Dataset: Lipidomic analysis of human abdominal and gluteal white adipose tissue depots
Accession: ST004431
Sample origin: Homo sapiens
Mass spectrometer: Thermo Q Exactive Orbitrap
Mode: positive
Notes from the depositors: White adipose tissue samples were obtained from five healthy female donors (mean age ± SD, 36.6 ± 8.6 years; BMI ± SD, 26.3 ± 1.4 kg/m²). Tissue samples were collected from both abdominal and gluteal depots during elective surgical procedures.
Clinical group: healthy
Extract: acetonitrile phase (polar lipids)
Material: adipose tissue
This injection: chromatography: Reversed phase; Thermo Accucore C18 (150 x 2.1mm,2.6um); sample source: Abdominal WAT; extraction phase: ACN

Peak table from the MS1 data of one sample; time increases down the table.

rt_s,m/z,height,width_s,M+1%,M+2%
168,749.4009,1.9e5,16,-,-
168,744.4449,1.8e5,19,43,-
168,313.3218,1.6e5,11,-,-
168,342.3736,1.6e5,13,-,-
168,450.3221,1.5e5,16,-,-
168,878.6421,8.3e4,29,-,-
168,257.1372,5.2e4,118,-,-
171,448.4158,3.9e5,11,-,-
171,760.4750,3.4e5,8,56,-
171,546.3566,3.3e5,11,27,-
171,737.3996,2.6e5,11,40,-
171,834.6159,2.0e5,13,-,-
171,426.3249,1.8e5,19,48,-
171,733.4471,1.6e5,11,-,-
171,350.3061,1.5e5,22,-,-
171,328.2569,4.0e4,11,-,-
173,576.3786,2.2e5,8,-,-
173,544.3842,1.5e5,11,-,-
173,497.4250,1.2e5,19,-,-
173,270.2795,1.2e5,16,-,-
173,472.3643,9.0e4,22,-,-
173,541.4514,9.0e4,16,-,-
173,430.8543,7.8e4,128,-,-
173,404.3379,4.6e4,72,-,-
176,408.2305,4.2e5,11,-,-
176,790.5896,4.1e5,16,43,-
176,400.3426,2.8e5,11,-,-
176,407.3373,1.6e5,24,-,-
176,284.8703,1.6e5,147,-,-
176,363.1722,1.2e5,13,-,-
176,429.3195,9.5e4,19,-,-
176,373.9003,8.9e4,128,-,-
176,379.8565,7.1e4,123,-,-
176,358.8545,6.0e4,112,-,-
176,453.3988,6.0e4,40,-,-
176,428.3373,5.7e4,14,-,-
176,447.8446,5.6e4,112,-,-
176,321.2416,4.9e4,19,-,-
176,256.8507,4.7e4,22,-,-
176,545.4617,4.6e4,13,-,-
176,369.2642,4.4e4,13,-,-
176,532.3847,4.2e4,19,-,-
179,500.3575,1.7e5,11,-,-
179,492.8853,9.4e4,126,-,-
179,356.3892,7.9e4,86,-,-
179,260.1577,5.8e4,115,-,-
179,302.2330,5.4e4,43,-,-
179,689.4936,5.0e4,38,-,-
179,295.8836,4.6e4,24,-,-
179,479.2621,4.3e4,14,-,-
181,346.3320,3.2e5,11,-,-
181,384.3476,8.5e4,38,-,-
181,391.8299,5.6e4,104,-,-
181,277.1287,5.1e4,99,-,-
181,426.8422,4.9e4,27,-,-
184,697.9921,3.3e5,8,-,-
184,399.3587,2.6e5,11,-,-
184,298.2746,8.9e4,11,-,-
184,342.3372,6.1e4,19,-,-
184,509.8756,4.6e4,77,-,-
184,255.1959,4.3e4,16,-,-
187,640.3941,1.7e5,88,-,-
187,430.9147,1.4e5,80,-,-
187,428.3746,1.1e5,11,-,-
187,452.3380,5.7e4,19,-,-
187,372.1666,4.5e4,48,-,-
187,287.2417,4.1e4,16,-,-
189,328.3578,3.1e5,19,-,-
189,581.4002,1.4e5,27,-,-
189,579.9292,9.0e4,70,-,-
189,427.2465,8.6e4,22,-,-
189,447.9049,8.5e4,70,-,-
189,279.1806,6.8e4,107,-,-
189,504.8597,6.5e4,16,-,-
189,560.8728,6.4e4,110,-,-
189,566.8897,4.2e4,14,-,-
189,272.1860,4.2e4,16,-,-
192,333.3003,4.1e5,57,19,-
192,749.4006,2.0e5,22,-,-
192,365.1060,1.6e5,144,-,-
192,411.1726,1.5e5,16,-,-
192,360.3630,1.5e5,11,-,-
192,352.8980,6.7e4,110,-,-
192,488.8737,4.9e4,40,-,-
195,375.3225,2.5e5,217,-,-
195,385.2104,1.7e5,99,-,-
195,334.3318,1.2e5,24,-,-
195,297.2792,8.4e4,24,-,-
195,456.2307,7.7e4,19,-,-
195,368.2201,6.3e4,48,-,-
195,629.5558,6.0e4,128,-,-
195,307.8574,5.8e4,112,-,-
195,646.3811,5.5e4,107,-,-
195,315.2729,4.9e4,16,-,-
195,401.1753,4.9e4,35,-,-
195,334.8763,4.9e4,70,-,-
195,641.3974,4.8e4,22,-,-
195,469.3627,4.8e4,16,-,-
195,427.5997,4.1e4,35,-,-
198,289.2741,4.3e5,35,19,-
198,412.3062,2.7e5,13,-,-
198,311.2562,2.3e5,32,-,-
198,400.1821,1.5e5,99,-,-
198,384.3112,1.4e5,11,-,-
198,548.4526,1.3e5,11,-,-
198,344.2285,1.0e5,86,-,-
198,413.2670,8.1e4,62,-,-
198,557.9164,7.5e4,40,-,-
198,656.5835,6.2e4,120,-,-
198,447.3481,5.6e4,35,-,-
198,320.3163,5.4e4,11,-,-
198,322.1860,5.2e4,126,-,-
200,363.2936,1.5e5,56,-,-
200,352.2465,1.3e5,72,-,-
200,601.4408,1.1e5,35,78,-
200,290.8670,8.6e4,104,-,-
200,270.3160,7.6e4,101,-,-
200,317.8860,7.4e4,107,-,-
200,513.8897,7.2e4,22,-,-
200,850.7868,6.5e4,131,-,-
200,499.0796,5.5e4,59,-,-
200,252.2173,5.2e4,22,-,-
203,454.2925,2.6e5,16,-,-
206,372.3472,2.8e5,19,-,-
206,335.2948,2.1e5,13,-,-
206,388.2550,1.3e5,395,-,-
208,466.4112,2.5e5,13,-,-
211,443.3353,2.8e5,13,-,-
211,623.9543,2.8e5,16,-,-
211,421.3526,2.1e5,13,-,-
211,628.5526,1.9e5,462,-,-
211,306.3005,1.8e5,35,-,-
211,363.2287,1.7e5,115,-,-
211,299.2221,1.6e5,19,-,-
211,390.3220,1.2e5,152,-,-
211,373.2950,1.1e5,21,-,-
214,422.3847,2.3e5,24,-,-
216,294.8791,1.5e5,89,-,-
216,790.5888,6.4e4,30,-,-
216,520.3336,5.7e4,46,-,-
219,337.2354,4.3e5,8,-,-
219,360.3114,3.3e5,11,-,-
219,332.2801,1.5e5,8,-,-
219,362.8665,1.4e5,139,-,-
219,316.2126,1.0e5,121,-,-
219,411.1729,7.4e4,46,-,-
219,362.2906,7.1e4,70,-,-
219,513.4190,5.9e4,73,-,-
219,363.3107,5.8e4,54,-,-
219,581.4006,5.4e4,19,-,-
222,278.8939,1.3e5,264,-,-
222,378.3584,1.2e5,59,-,-
222,420.2776,1.1e5,97,-,-
222,491.1133,5.6e4,59,-,-
222,315.2727,5.2e4,11,-,-
224,728.4495,3.2e5,11,-,-
224,804.6042,2.2e5,29,-,-
224,666.4359,1.0e5,11,-,-
224,371.3276,7.9e4,99,-,-
224,391.8301,7.1e4,110,-,-
224,350.8933,5.7e4,32,-,-
224,302.2332,4.5e4,11,-,-
224,345.2645,4.4e4,24,-,-
227,463.3794,4.1e5,11,-,-
227,402.3952,2.8e5,8,-,-
227,598.4459,5.1e4,51,-,-
230,471.4533,2.9e5,11,-,-
230,761.5821,1.6e5,19,-,-
230,506.3617,1.3e5,11,-,-
230,514.3762,7.9e4,70,-,-
230,268.1995,5.8e4,83,-,-
230,369.2644,5.0e4,19,-,-
230,283.2271,4.8e4,16,-,-
230,375.8450,4.3e4,22,-,-
232,402.3758,3.2e5,8,-,-
232,357.3120,3.1e5,11,-,-
232,482.3619,2.6e5,11,-,-
232,390.3131,2.1e5,11,-,-
232,412.2962,1.2e5,11,-,-
232,435.3705,1.0e5,27,-,-
232,804.5026,9.0e4,73,-,-
232,499.8083,6.2e4,38,-,-
232,370.2957,5.0e4,35,-,-
235,716.5535,4.1e5,11,-,-
235,284.8705,1.6e5,336,-,-
235,356.3532,8.5e4,62,-,-
235,461.8301,7.0e4,76,-,-
235,482.8562,6.5e4,113,-,-
238,418.3174,3.8e5,8,-,-
238,328.3581,2.9e5,57,-,-
238,270.2798,2.5e5,16,-,-
238,446.3491,1.0e5,75,-,-
238,469.3940,7.1e4,118,-,-
238,308.2802,6.6e4,62,-,-
238,477.0977,6.3e4,78,-,-
238,325.2728,5.2e4,27,-,-
241,584.4546,1.1e5,16,-,-
241,353.3425,8.7e4,40,-,-
241,373.9006,6.9e4,78,-,-
241,686.4978,4.9e4,32,-,-
243,755.5332,2.7e5,8,-,-
243,306.8523,2.0e5,504,-,-
243,457.3514,1.3e5,13,-,-
246,341.3534,3.3e5,8,-,-
246,733.5203,3.1e5,13,72,-
246,369.3849,3.0e5,11,-,-
246,650.4412,2.2e5,19,36,-
246,336.1295,4.9e4,54,-,-
249,711.5071,4.2e5,11,91,-
249,298.3474,2.3e5,148,-,-
249,355.3693,8.6e4,11,-,-
249,430.8547,6.8e4,92,-,-
249,560.8732,6.7e4,123,-,-
249,507.1392,4.7e4,24,-,-
251,391.3428,2.6e5,22,-,-
251,428.3748,2.3e5,11,-,-
251,492.8854,1.1e5,344,-,-
251,346.8808,8.3e4,269,-,-
251,374.0641,5.0e4,32,-,-
254,749.4006,4.4e5,13,45,-
254,523.3257,4.4e5,8,-,-
254,546.4018,3.1e5,11,-,-
254,644.4958,6.3e4,65,-,-
254,401.1761,5.4e4,16,-,-
254,384.3479,4.9e4,38,-,-
257,370.3691,5.7e4,11,-,-
257,317.1157,5.7e4,65,-,-
257,601.5243,5.1e4,40,-,-
259,376.3198,4.9e5,8,-,-
259,354.3375,4.3e5,11,-,-
259,371.1023,4.0e5,8,-,-
259,326.3062,3.0e5,11,-,-
259,336.3269,2.5e5,11,-,-
259,400.1824,1.4e5,134,-,-
259,385.3797,1.4e5,14,-,-
259,270.3162,9.7e4,99,-,-
259,342.3008,6.4e4,99,-,-
259,499.0801,5.6e4,67,-,-
262,510.4375,5.0e4,16,-,-
265,802.5229,3.0e5,11,-,-
265,427.3905,1.9e5,14,-,-
267,256.2641,3.1e5,19,-,-
270,561.8668,6.2e4,27,-,-
270,345.2645,4.8e4,22,-,-
273,282.2798,3.0e5,14,-,-
273,305.9128,1.1e5,235,-,-
273,420.2968,6.6e4,62,-,-
276,392.2656,2.3e5,366,-,-
276,434.3206,2.2e5,8,-,-
276,390.3224,1.1e5,430,-,-
276,400.3796,1.0e5,22,-,-
276,395.2890,8.9e4,110,-,-
276,364.2967,7.1e4,86,-,-
276,269.1754,5.8e4,43,-,-
276,494.8307,4.8e4,46,-,-
276,414.3222,4.7e4,25,-,-
278,513.3888,4.7e5,19,60,-
278,423.2881,4.2e5,8,-,-
278,414.8683,8.5e4,344,-,-
278,415.2125,5.1e4,73,-,-
281,491.3754,4.1e5,21,57,-
281,364.3428,4.0e5,16,-,-
281,347.3163,2.5e5,11,-,-
281,421.3355,1.1e5,85,-,-
281,436.2581,6.7e4,68,-,-
281,257.1376,4.7e4,22,-,-
284,259.1697,4.8e5,11,-,-
284,1146.6978,4.6e5,11,66,-
284,363.2935,3.5e5,91,-,-
284,712.4544,1.6e5,11,-,-
284,920.6902,1.0e5,30,-,-
284,507.1392,5.9e4,45,-,-
284,291.1955,5.2e4,67,-,-
284,393.2698,5.1e4,27,-,-
286,469.3627,2.7e5,16,51,-
286,385.2106,1.6e5,754,-,-
286,285.2431,5.3e4,70,-,-
289,499.4843,3.3e5,11,-,-
289,303.2900,2.4e5,13,-,-
289,876.6630,1.6e5,13,-,-
289,325.2720,1.2e5,35,-,-
289,385.2354,8.6e4,88,-,-
289,368.2205,6.3e4,81,-,-
289,411.1728,5.5e4,21,-,-
292,658.4892,4.7e5,8,-,-
292,449.3039,4.2e5,11,-,-
292,592.4204,2.0e5,19,97,-
292,447.3487,1.8e5,40,-,-
292,409.3114,1.5e5,13,-,-
294,577.7455,3.0e5,11,88,-
294,832.6372,2.2e5,16,48,-
294,857.6007,1.3e5,11,-,-
294,342.3737,6.1e4,24,-,-
294,443.8329,5.5e4,27,-,-
294,746.5635,5.2e4,13,-,-
294,572.4888,5.0e4,29,-,-
297,548.3949,3.7e5,16,85,-
297,563.0702,3.2e5,13,79,-
297,835.5871,2.4e5,19,63,-
297,510.4374,9.8e4,27,-,-
297,408.2866,9.8e4,230,-,-
297,490.3758,7.2e4,105,-,-
297,375.8451,6.1e4,59,-,-
300,791.5617,3.9e5,19,93,-
300,813.5747,3.0e5,13,67,-
300,788.6108,2.1e5,16,-,-
300,363.2527,1.0e5,64,-,-
300,356.2791,9.0e4,70,-,-
300,584.3816,8.5e4,86,-,-
300,384.3476,5.8e4,24,-,-
300,370.2956,5.7e4,40,-,-
302,533.7194,4.4e5,16,69,-
302,744.5847,2.7e5,13,-,-
302,466.4116,1.1e5,48,-,-
305,519.0439,3.3e5,16,83,-
305,431.3847,2.0e5,40,-,-
308,700.5585,3.0e5,13,47,-
308,379.2359,1.9e5,27,-,-
308,408.3096,1.9e5,53,-,-
308,504.7029,1.8e5,27,-,-
308,458.4212,1.8e5,19,-,-
310,447.2230,9.6e4,19,-,-
310,558.4015,5.6e4,24,-,-
313,656.5315,2.9e5,13,-,-
313,510.3927,9.0e4,11,-,-
313,395.3893,7.6e4,24,-,-
316,317.3056,1.5e5,37,-,-
316,678.4723,1.1e5,19,-,-
316,359.2055,7.4e4,118,-,-
316,822.7562,6.7e4,29,-,-
316,372.0666,5.9e4,29,-,-
318,444.4420,1.3e5,32,-,-
318,572.4888,6.3e4,19,-,-
321,565.4055,4.2e5,16,-,-
321,546.4014,4.0e5,13,-,-
321,612.5055,2.8e5,13,-,-
321,414.1838,1.0e5,387,-,-
321,374.5793,6.2e4,16,-,-
321,287.1491,5.7e4,16,-,-
324,427.6000,9.3e4,216,-,-
324,341.2327,5.9e4,21,-,-
326,568.4792,3.3e5,11,-,-
326,483.3450,3.0e5,11,-,-
326,481.8746,2.8e5,29,58,-
326,373.9006,6.3e4,50,-,-
329,503.8880,2.9e5,45,78,-
329,566.4104,2.5e5,16,-,-
329,568.4276,2.3e5,11,-,-
329,324.2176,1.5e5,379,-,-
329,389.5891,1.1e5,323,-,-
329,1168.8522,9.2e4,27,-,-
329,514.3764,6.1e4,21,-,-
329,374.0636,5.8e4,53,-,-
332,423.3285,3.8e5,16,-,-
332,524.4533,3.6e5,13,-,-
332,401.3422,2.9e5,13,-,-
332,1124.8267,1.2e5,45,-,-
332,342.3739,6.7e4,32,-,-
332,746.5641,5.4e4,11,-,-
334,1080.8004,1.4e5,56,66,-
337,450.3588,3.2e5,40,-,-
337,641.3979,1.4e5,114,-,-
337,473.3255,1.4e5,19,-,-
337,427.2657,1.2e5,336,-,-
337,773.4842,1.1e5,144,-,-
337,480.3696,1.0e5,35,-,-
337,307.8574,8.3e4,341,-,-
337,441.8886,6.9e4,154,-,-
337,270.3162,5.9e4,19,-,-
340,480.4273,3.3e5,11,-,-
340,1036.7746,1.9e5,48,72,-
340,561.3652,1.2e5,344,-,-
340,573.8512,1.1e5,274,-,-
340,507.3676,1.0e5,16,-,-
340,851.7906,7.0e4,35,-,-
340,315.2537,6.3e4,42,-,-
342,371.1635,4.5e5,13,-,-
342,790.5605,4.4e5,16,-,-
342,840.6575,4.2e5,11,-,-
342,266.1733,3.7e5,13,-,-
342,788.5442,3.1e5,19,45,-
342,992.7473,2.9e5,43,47,-
342,425.1353,2.8e5,11,-,-
342,845.6134,2.7e5,11,-,-
342,343.1323,2.6e5,13,-,-
342,385.1791,2.2e5,16,-,-
342,439.1513,2.1e5,11,-,-
342,481.2558,2.0e5,11,-,-
342,352.2467,1.7e5,262,-,-
342,474.3801,1.5e5,146,-,-
342,804.5027,1.5e5,72,-,-
342,460.3647,1.3e5,181,-,-
342,365.2784,1.3e5,11,-,-
342,688.4997,1.3e5,13,-,-
342,272.9450,1.1e5,355,-,-
342,255.1597,1.1e5,885,-,-
342,259.1330,1.0e5,339,-,-
342,310.3111,1.0e5,27,-,-
342,493.1234,9.6e4,352,-,-
342,760.4755,8.9e4,16,-,-
